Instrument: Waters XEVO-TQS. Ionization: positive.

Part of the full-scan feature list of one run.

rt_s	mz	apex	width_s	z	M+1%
386	126.381	3.1e7	14	-	-
386	182.478	2.9e7	31	-	-
386	97.755	2.7e7	27	-	-
386	85.139	2.6e7	18	-	-
386	157.888	2.6e7	24	-	-
386	328.472	2.6e7	12	-	-
386	255.605	2.5e7	12	-	-
386	85.203	2.4e7	10	-	-
386	145.785	2.2e7	10	-	-
386	158.016	2.2e7	24	-	-
386	145.977	2.2e7	10	-	-
386	145.849	2.1e7	10	-	-
386	103.967	2.1e7	10	-	-
386	145.529	2.1e7	10	-	-
386	146.041	2.1e7	10	-	-
386	146.105	2.1e7	10	-	-
386	104.159	2.0e7	10	-	-
386	157.824	2.0e7	24	-	-
386	145.721	2.0e7	10	-	-
386	145.913	2.0e7	10	-	-
386	145.657	2.0e7	10	-	-
386	157.760	2.0e7	12	-	-
386	104.095	2.0e7	10	-	-
386	103.775	1.9e7	10	-	-
386	157.952	1.9e7	24	-	-
386	103.839	1.8e7	10	-	-
386	157.696	1.8e7	18	-	-
391	446.730	1.1e8	12	-	-
391	446.666	8.6e7	10	-	-
391	448.138	3.3e7	8	-	-
391	448.266	3.2e7	8	-	-
395	214.432	9.5e7	12	-	-
395	214.496	9.0e7	10	-	-
395	214.624	5.3e7	16	-	-
395	329.497	2.4e7	29	-	-
395	329.561	2.3e7	24	-	-
399	656.658	1.1e8	14	-	-
399	656.530	1.1e8	10	-	-
399	657.234	9.1e7	14	-	-
399	656.466	8.6e7	10	-	-
